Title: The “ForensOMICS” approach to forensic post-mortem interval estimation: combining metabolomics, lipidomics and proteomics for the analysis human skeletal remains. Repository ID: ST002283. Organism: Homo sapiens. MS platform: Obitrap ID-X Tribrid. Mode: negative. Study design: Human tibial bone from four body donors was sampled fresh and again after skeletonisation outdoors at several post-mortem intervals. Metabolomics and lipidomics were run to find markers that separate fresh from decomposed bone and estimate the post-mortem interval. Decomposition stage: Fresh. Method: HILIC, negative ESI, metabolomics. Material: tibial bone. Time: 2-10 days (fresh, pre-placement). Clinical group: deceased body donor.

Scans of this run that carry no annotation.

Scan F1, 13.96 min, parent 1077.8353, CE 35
MAJOR: 941.780
MINOR: 139.030	150.129	196.101	245.845	282.097	339.348	461.139	587.440	714.108	746.666	799.196

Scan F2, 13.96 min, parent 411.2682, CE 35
MAJOR: 78.918	86.973	93.030	158.170	239.078	314.897

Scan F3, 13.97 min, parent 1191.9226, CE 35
MAJOR: 324.879	392.727	433.172	523.135	541.849	656.197	845.393	1013.820	1055.868
MINOR: 121.984	124.981	124.986	173.222

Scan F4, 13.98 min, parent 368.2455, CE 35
MAJOR: 66.929	224.075	291.889	324.092

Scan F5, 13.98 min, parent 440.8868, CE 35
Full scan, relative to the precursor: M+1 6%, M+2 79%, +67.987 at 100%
MAJOR: 146.960	174.955	304.913
MINOR: 71.061	75.924	129.103	295.885	362.407	365.731

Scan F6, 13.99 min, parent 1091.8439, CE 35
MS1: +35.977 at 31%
MAJOR: 104.951	115.968	123.003	149.066	149.980	250.222	306.879	944.521

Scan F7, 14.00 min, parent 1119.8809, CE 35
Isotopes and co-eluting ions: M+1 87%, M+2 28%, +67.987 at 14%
MAJOR: 941.780
MINOR: 230.156	383.996	389.444	474.201	650.024	672.883	873.928	1055.862

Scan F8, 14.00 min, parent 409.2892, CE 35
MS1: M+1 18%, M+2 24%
MAJOR: 65.097	124.994	132.176	152.872	168.209	311.847	317.791	391.785

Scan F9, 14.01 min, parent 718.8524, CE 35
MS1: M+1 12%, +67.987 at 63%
MAJOR: 119.027	174.956	242.944	310.931	317.219	378.919	509.087	706.557	707.758	716.246

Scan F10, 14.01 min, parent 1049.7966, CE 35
MAJOR: 102.109	102.122	113.048	118.854	157.955	158.112	166.180	237.730	451.065	454.185	462.368	845.978

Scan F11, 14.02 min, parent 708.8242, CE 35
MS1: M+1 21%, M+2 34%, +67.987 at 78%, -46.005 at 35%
MAJOR: 164.927	174.956	226.813	232.914	242.944	265.878	300.902	314.909	368.889	414.869	520.379	629.734

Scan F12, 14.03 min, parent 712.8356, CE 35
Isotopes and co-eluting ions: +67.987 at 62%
MAJOR: 121.160	143.056	174.956	244.910	258.185	298.811	304.915	350.959	372.902	375.222	440.889	492.559	673.925

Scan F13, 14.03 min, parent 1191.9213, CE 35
MAJOR: 232.278	349.751	997.785	1013.820	1055.865	1088.111
MINOR: 133.901	142.172	322.043

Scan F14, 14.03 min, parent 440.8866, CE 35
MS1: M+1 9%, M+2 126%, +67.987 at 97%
MAJOR: 146.960	174.955	304.913
MINOR: 157.852	199.795	243.300	338.009

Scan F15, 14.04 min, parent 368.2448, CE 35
MAJOR: 77.894	93.949	94.025	154.164	188.003	192.023	194.895	200.075	221.788	224.077	295.833	296.302	324.091

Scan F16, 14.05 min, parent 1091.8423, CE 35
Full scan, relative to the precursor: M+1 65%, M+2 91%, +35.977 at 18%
MAJOR: 104.970	177.154	256.748	319.965	336.123	342.987	456.207	567.968	592.082	596.652	913.050	920.084

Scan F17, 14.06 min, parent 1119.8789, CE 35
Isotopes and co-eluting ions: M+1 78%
MAJOR: 942.784
MINOR: 129.100	161.807	192.969	328.221	365.803	941.781	1038.443

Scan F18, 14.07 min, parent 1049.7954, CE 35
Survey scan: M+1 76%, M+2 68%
MAJOR: 104.980	126.893	139.992	162.116	165.979	273.166	287.736	295.764	313.339	369.430	551.199	553.806	647.929	712.991

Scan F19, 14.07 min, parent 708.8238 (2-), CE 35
MAJOR: 164.927	173.401	173.411	174.955	232.913	242.942	300.900	357.056	362.756	368.888	765.540	1253.605	1284.408	1417.813

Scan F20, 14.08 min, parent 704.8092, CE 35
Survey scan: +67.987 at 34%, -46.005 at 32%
MAJOR: 135.996	174.955	224.870	228.781	261.125	304.913	533.689

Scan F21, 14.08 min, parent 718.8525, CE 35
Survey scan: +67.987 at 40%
MAJOR: 174.956	202.987	211.873	242.944	310.931	345.000	378.918	404.257	548.967	672.365

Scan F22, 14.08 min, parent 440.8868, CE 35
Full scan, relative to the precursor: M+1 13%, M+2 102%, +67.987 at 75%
MAJOR: 146.960	174.955	304.913
MINOR: 68.889	69.970	246.300	254.884

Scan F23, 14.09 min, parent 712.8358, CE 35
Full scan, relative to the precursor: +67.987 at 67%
MAJOR: 107.930	174.956	178.861	207.119	259.128	304.914	329.074	372.901	373.692	440.888	442.301	457.506	607.966	610.187

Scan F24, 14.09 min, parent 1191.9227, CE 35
MAJOR: 547.235	810.892	998.788	1014.821	1056.868
MINOR: 151.943	188.824	200.054	262.217	306.950	355.983	365.330	424.447	448.484

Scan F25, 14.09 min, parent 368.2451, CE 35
MAJOR: 184.213	199.045	214.913	228.951	324.092	330.116	340.041	342.784

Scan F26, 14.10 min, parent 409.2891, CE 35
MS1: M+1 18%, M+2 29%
MAJOR: 67.007	70.089	71.948	91.872	145.144	162.078	183.082	285.930	349.163

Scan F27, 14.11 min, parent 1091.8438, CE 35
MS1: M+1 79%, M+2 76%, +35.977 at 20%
MAJOR: 139.153	163.893	165.006	166.057	183.982	247.200	440.811	758.571	821.155

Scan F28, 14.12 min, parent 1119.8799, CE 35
MAJOR: 941.780
MINOR: 220.776	388.336	473.038	647.574	696.212	808.313	958.193	1055.864

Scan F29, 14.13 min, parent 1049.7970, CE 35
MAJOR: 104.991	152.154	158.843	188.926	284.158

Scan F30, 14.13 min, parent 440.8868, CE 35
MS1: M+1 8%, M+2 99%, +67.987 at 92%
MAJOR: 146.960	174.955	304.913
MINOR: 77.022	105.013	105.017	117.922	148.822	163.076	280.994	349.147	355.161

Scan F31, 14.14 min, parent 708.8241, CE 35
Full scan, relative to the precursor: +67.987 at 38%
MAJOR: 100.920	113.005	117.125	122.993	123.927	164.927	174.956	232.915	288.940	298.196	300.903	308.165	368.890	582.613

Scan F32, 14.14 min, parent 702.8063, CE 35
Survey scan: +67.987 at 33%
MAJOR: 164.927	174.956	294.886	304.915	309.173	501.174	546.450

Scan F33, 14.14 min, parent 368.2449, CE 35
MAJOR: 61.966	183.790	199.044	224.075	290.934	324.092

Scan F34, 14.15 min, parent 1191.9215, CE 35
MAJOR: 161.002	182.094	240.906	298.700	394.054	812.096	817.094	997.785	1013.819	1055.866
MINOR: 139.826	140.136	184.818

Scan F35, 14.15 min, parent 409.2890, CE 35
MAJOR: 75.496	82.284	124.791	132.575	173.402	173.412	190.887
MINOR: 139.286	154.782	164.879	302.899

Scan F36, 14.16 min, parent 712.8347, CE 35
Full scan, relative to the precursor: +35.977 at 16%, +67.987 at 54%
MAJOR: 119.904	128.968	146.961	174.949	174.956	247.269	304.915	336.109	372.903	407.378	410.166	440.887	446.692	575.092

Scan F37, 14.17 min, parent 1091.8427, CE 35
MAJOR: 139.010	162.974	180.788	215.985	223.021	283.855	489.684	492.015

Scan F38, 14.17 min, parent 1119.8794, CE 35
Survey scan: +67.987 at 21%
MAJOR: 941.780
MINOR: 156.140	162.087	210.835	222.950	270.171	291.868	436.688	1055.864

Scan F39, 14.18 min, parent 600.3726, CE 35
MAJOR: 124.949	153.022	191.945	244.896	299.927	400.668	554.368

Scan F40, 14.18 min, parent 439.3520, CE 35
MAJOR: 109.074	115.093	116.912	136.907	138.929	166.923	174.955	214.898	222.981	234.911	298.770

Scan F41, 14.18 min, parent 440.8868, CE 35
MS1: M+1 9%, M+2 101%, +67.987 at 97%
MAJOR: 146.960	174.955	304.913
MINOR: 187.157	258.884	263.102	274.938	282.136	376.316	416.386

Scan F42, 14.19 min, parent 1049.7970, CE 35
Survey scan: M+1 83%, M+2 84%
MAJOR: 146.996	183.899	185.868	336.217	353.154	397.233	577.817	657.915	725.075	736.413	746.463

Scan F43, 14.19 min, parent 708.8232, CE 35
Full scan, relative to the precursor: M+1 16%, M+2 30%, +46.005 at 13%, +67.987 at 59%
MAJOR: 107.070	109.951	127.127	164.921	164.928	174.956	198.871	232.915	368.889	577.000

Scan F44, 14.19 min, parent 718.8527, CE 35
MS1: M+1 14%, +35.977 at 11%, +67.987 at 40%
MAJOR: 149.950	174.957	224.978	242.944	372.890	378.917	405.872	407.252	427.094	469.137	672.366	675.845	695.297	712.208

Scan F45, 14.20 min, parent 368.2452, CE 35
MAJOR: 66.959	77.999	78.943	120.023	155.853	176.952	200.228	202.195	216.074	224.076	242.118	296.097	324.092	331.149

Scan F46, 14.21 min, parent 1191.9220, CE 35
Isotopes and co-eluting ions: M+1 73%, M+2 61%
MAJOR: 400.281	537.192	740.800	911.810	998.795	1013.822	1014.822	1056.867

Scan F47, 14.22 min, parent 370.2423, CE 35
MAJOR: 67.034	68.995	93.121	112.985

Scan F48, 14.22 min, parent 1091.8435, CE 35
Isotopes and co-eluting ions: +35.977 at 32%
MAJOR: 104.988	128.993	202.171	232.198	244.146	356.824	374.721	424.043	551.684

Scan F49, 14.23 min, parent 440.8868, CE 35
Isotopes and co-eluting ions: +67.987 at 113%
MAJOR: 146.960	174.955	304.913
MINOR: 210.900	375.855

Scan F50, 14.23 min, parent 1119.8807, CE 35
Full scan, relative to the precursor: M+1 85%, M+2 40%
MAJOR: 941.780
MINOR: 269.940	280.993	285.346	501.850	510.545	752.296	1055.880

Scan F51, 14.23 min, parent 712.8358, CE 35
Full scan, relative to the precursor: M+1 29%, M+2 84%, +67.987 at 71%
MAJOR: 87.095	174.956	304.915	398.173	440.890	445.200	488.245	619.004

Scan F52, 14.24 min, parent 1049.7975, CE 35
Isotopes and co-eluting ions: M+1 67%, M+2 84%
MAJOR: 104.988	110.072	119.008	146.812	166.121	197.182	374.427	391.226	568.294	783.722

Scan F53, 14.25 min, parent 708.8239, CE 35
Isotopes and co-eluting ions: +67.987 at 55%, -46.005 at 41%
MAJOR: 124.862	164.928	174.956	232.915	242.944	300.902	339.394	458.417	537.753	619.110	644.725

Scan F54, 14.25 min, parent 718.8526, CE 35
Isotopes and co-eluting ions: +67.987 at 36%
MAJOR: 97.121	105.001	144.899	170.944	174.956	242.944	310.930	314.243	327.252	346.972	378.918

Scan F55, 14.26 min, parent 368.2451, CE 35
MAJOR: 71.996	89.865	91.098	131.854	140.010	205.037	224.076	296.096	324.092

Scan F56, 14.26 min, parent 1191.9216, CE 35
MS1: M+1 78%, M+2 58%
MAJOR: 662.868	1013.819	1055.867
MINOR: 114.014	133.133	134.069	239.174	308.120	388.438	501.569	504.491	850.418

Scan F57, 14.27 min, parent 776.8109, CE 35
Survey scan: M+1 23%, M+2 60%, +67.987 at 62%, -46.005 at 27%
MAJOR: 105.024	125.103	174.955	265.991	393.317	487.404	750.209

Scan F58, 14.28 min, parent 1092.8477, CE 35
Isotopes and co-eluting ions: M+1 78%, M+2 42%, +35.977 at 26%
MAJOR: 104.980	115.084	125.859	163.138	167.057	185.224	211.991	217.939	276.815	757.096

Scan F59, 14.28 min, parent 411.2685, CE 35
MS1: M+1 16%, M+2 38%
MAJOR: 78.918	122.452	147.294	147.303	147.312	147.322	147.332	147.339	173.404	322.192
MINOR: 68.695	105.583	170.374	240.319

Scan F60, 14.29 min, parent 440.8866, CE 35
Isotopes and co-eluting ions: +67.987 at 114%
MAJOR: 146.960	174.955	304.912
MINOR: 82.960	207.854	243.188

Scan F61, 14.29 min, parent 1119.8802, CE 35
MAJOR: 941.777	942.783
MINOR: 160.060	172.990	223.148	255.085	327.194	525.753	624.030	711.065	777.776	972.149	1036.193	1056.866

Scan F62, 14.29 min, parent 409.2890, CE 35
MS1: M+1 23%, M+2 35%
MAJOR: 73.887	126.133	251.972	253.762

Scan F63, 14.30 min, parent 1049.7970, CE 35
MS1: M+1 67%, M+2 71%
MAJOR: 150.162	156.028	247.903	352.810	390.278	863.579	895.707

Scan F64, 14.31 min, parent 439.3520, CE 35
MAJOR: 105.037	116.045	151.041	166.923	180.955	223.108	234.911	287.031	289.829

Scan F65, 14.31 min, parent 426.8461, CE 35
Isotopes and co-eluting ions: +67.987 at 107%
MAJOR: 103.031	154.898	164.926	232.913	252.773	302.111	345.377	356.365

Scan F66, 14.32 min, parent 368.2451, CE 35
MAJOR: 93.897	224.076	279.746	324.092	354.394

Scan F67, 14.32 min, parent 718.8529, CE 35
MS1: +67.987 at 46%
MAJOR: 124.003	174.956	214.943	215.927	242.944	304.028	304.231	390.307	524.331

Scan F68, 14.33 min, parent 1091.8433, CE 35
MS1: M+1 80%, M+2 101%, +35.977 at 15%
MAJOR: 104.984	113.008	153.060	174.830	190.968	202.127	279.287	286.959	288.735	347.295	460.729	630.576	652.504	912.045

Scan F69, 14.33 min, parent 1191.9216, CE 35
MAJOR: 567.365	997.793	1013.819	1055.868
MINOR: 139.111	175.040	263.219	284.058	293.053	315.176	388.422	624.163	725.053	970.041

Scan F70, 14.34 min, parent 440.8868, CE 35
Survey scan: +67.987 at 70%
MAJOR: 146.960	174.955	304.913
MINOR: 88.028	105.018	163.076	269.021

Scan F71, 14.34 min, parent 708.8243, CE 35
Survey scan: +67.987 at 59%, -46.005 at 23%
MAJOR: 91.096	132.900	164.927	174.956	199.095	242.944	368.889	486.756	580.302

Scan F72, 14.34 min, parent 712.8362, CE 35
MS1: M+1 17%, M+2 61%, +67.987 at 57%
MAJOR: 110.935	114.932	174.957	197.099	304.914	345.340	372.381	372.904	400.263	405.132	440.888	577.486

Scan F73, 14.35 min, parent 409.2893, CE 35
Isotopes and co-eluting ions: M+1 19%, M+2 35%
MAJOR: 90.867	105.029	107.043	382.241

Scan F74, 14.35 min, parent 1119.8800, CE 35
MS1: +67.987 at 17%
MAJOR: 941.781	942.783
MINOR: 114.995	149.921	210.828	295.004	316.865	363.267	553.182	737.843	873.346	1056.865

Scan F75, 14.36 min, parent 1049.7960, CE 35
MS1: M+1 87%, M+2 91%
MAJOR: 109.112	147.999	161.965	243.201	275.066	313.021	846.294	933.011	980.351	1036.901

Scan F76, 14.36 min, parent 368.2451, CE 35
MAJOR: 98.929	162.184	164.884	183.050	296.096	297.943	324.092

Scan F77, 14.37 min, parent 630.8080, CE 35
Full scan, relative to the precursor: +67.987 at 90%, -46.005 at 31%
MAJOR: 107.114	126.124	146.133	164.927	166.954	171.103	174.956	299.051	358.859	368.886	387.662	444.991	547.203

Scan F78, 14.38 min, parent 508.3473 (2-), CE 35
MAJOR: 173.401	173.410	174.955	304.912
MINOR: 196.738	206.028	213.404	268.577	281.786	307.916	372.898	546.943	625.380	958.420

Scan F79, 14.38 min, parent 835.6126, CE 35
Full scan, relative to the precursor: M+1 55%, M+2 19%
MAJOR: 142.110	166.976	184.148	284.993	350.957	419.190	598.556	654.424	701.560	791.610	804.630

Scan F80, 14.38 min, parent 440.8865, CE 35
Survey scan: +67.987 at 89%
MAJOR: 146.960	174.955	304.912
MINOR: 277.058

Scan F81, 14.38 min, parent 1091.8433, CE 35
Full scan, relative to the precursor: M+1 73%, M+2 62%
MAJOR: 105.027	212.980	242.895	273.087	300.280	349.368	349.730	356.923	359.847	417.272	458.539	497.925	692.522	828.065

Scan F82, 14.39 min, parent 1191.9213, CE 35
MAJOR: 997.787	1013.821	1055.865
MINOR: 165.847	242.920	276.332	326.219	384.236	513.190	546.557	719.816	759.521	812.431	850.698

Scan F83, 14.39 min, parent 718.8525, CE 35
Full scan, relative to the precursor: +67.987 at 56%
MAJOR: 86.085	105.025	174.956	191.778	242.943	378.918	437.476	588.739	695.272

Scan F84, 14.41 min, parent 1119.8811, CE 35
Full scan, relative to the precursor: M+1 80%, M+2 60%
MAJOR: 941.780
MINOR: 449.424	464.146	489.194	522.172	820.124

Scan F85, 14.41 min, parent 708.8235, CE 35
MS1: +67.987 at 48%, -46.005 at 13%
MAJOR: 87.117	130.067	162.917	164.921	164.928	174.956	232.914	335.119	368.890

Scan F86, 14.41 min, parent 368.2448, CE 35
MAJOR: 64.040	107.927	189.986	254.095	324.092

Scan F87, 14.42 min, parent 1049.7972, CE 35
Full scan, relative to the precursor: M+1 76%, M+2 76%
MAJOR: 105.050	157.993	223.001	287.898	322.805	376.394	407.152	838.248	879.313

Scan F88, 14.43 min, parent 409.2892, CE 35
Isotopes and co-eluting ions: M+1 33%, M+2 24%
MAJOR: 70.943	71.909	97.096	105.062	155.999	202.953	389.415

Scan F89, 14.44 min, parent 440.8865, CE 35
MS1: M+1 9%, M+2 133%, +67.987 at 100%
MAJOR: 146.960	174.955	304.913
MINOR: 111.059	166.130	175.143	184.144	335.189	404.097	415.357

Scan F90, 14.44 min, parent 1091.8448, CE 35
MAJOR: 108.965	109.039	147.973	149.118	161.183	201.912	246.857	274.050	285.689	412.873	981.760

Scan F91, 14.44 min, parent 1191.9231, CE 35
MAJOR: 997.786	1013.819	1055.866
MINOR: 181.063	184.015	288.152	350.651	400.932	502.058	502.273	632.756	730.681	878.399	1102.191
